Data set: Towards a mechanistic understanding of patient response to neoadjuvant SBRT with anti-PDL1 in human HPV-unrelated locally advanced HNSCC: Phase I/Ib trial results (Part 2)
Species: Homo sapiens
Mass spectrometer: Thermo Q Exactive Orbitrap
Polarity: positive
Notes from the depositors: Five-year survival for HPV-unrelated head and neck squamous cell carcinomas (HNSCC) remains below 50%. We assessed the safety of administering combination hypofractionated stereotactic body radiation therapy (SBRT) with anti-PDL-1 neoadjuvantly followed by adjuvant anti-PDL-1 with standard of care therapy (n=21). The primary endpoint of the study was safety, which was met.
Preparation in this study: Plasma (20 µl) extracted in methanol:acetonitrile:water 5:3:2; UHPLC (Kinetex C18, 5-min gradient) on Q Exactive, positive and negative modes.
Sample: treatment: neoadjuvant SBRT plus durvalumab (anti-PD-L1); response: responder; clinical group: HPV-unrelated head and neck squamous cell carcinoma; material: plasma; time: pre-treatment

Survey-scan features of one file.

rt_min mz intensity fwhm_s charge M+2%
1.89 780.550 6.1e4 2 - -
1.89 182.012 5.2e4 4 - -
1.89 586.234 4.2e4 2 - -
1.90 107.070 2.0e5 2 - -
1.90 112.520 1.8e5 1 - -
1.90 908.508 1.5e5 2 - -
1.90 185.114 1.2e5 2 - -
1.90 336.237 1.2e5 1 - -
1.90 89.059 1.2e5 6 - -
1.90 313.161 1.1e5 1 - -
1.90 115.086 1.1e5 2 - -
1.90 386.289 1.1e5 2 - -
1.90 139.112 9.7e4 2 - -
1.90 271.274 9.6e4 1 - -
1.90 157.122 8.0e4 2 - -
1.90 133.530 6.4e4 4 - -
1.90 322.186 5.6e4 2 - -
1.90 308.206 5.4e4 2 - -
1.90 177.952 4.6e4 2 - -
1.90 221.080 4.5e4 1 - -
1.90 111.039 3.8e4 3 - -
1.90 100.112 3.1e4 3 - -
1.90 133.063 2.9e4 6 - -
1.90 301.284 3.5e5 1 - -
1.90 886.527 2.6e5 1 1 -
1.90 290.268 2.2e5 1 - -
1.90 302.214 2.1e5 2 - -
1.90 318.300 1.4e5 1 - -
1.90 705.582 1.2e5 11 - -
1.90 102.066 1.2e5 6 - -
1.90 447.115 1.0e5 1 - -
1.90 429.151 9.8e4 2 - -
1.90 357.278 9.6e4 2 - -
1.90 264.268 9.2e4 1 - -
1.90 305.159 8.5e4 2 - -
1.90 104.959 8.3e4 3 - -
1.90 285.289 7.7e4 1 - -
1.90 131.962 6.7e4 5 - -
1.90 71.072 5.8e4 4 - -
1.90 756.553 4.6e4 9 - -
1.90 116.524 4.4e4 1 - -
1.90 136.112 4.2e4 2 - -
1.90 219.976 4.0e4 3 - -
1.90 307.149 3.6e4 4 - -
1.90 205.086 3.3e4 2 - -
1.91 191.106 3.8e5 2 - -
1.91 363.217 2.8e5 2 - -
1.91 242.174 5.8e4 2 - -
1.91 149.060 3.6e4 3 - -
1.91 130.159 3.0e4 3 - -
1.91 183.078 3.8e5 2 - -
1.91 417.105 2.4e5 2 - -
1.91 111.044 1.5e5 2 - -
1.91 415.104 9.5e4 1 - -
1.91 325.164 7.1e4 1 - -
1.91 155.047 5.5e4 1 - -
1.91 91.506 5.1e4 3 - -
1.91 456.316 3.5e4 2 - -
1.92 878.499 3.8e5 2 1 -
1.92 743.345 2.0e5 1 - -
1.92 418.102 2.0e5 2 - -
1.92 856.517 2.0e5 2 1 -
1.92 738.390 1.3e5 1 - -
1.92 69.070 1.2e5 2 - -
1.92 399.141 8.0e4 1 - -
1.92 367.193 5.5e4 1 - -
1.92 410.102 4.3e4 1 - -
1.92 217.133 4.2e4 1 - -
1.92 92.037 3.3e4 5 - -
1.93 368.279 2.5e5 2 1 -
1.93 291.180 2.5e5 1 - -
1.93 129.127 2.2e5 2 - -
1.93 142.123 2.2e5 2 - -
1.93 356.279 2.1e5 2 - -
1.93 419.100 1.0e5 2 - -
1.93 904.515 9.1e4 2 - -
1.93 89.068 8.3e4 3 - -
1.93 82.998 4.5e4 5 - -
1.93 111.117 4.4e4 2 - -
1.93 200.164 4.0e4 2 - -
1.93 251.127 3.8e4 2 - -
1.93 119.014 3.5e4 3 - -
1.93 344.279 3.8e5 2 1 -
1.93 244.190 2.5e5 2 - -
1.94 226.180 2.3e5 2 - -
1.94 466.315 1.3e5 2 1 -
1.94 381.166 1.3e5 2 - -
1.94 255.206 9.4e4 3 - -
1.94 223.132 7.6e4 3 - -
1.94 426.224 6.5e4 1 - -
1.94 448.305 5.3e4 1 - -
1.94 310.654 5.2e4 2 - -
1.94 398.193 4.4e4 2 - -
1.94 537.807 4.2e4 3 - -
1.94 243.159 3.7e4 1 - -
1.94 288.640 2.5e4 4 - -
1.94 133.101 1.7e4 4 - -
1.94 806.568 3.5e5 7 1 -
1.94 808.583 3.3e5 11 1 -
1.94 544.336 3.0e5 2 1 -
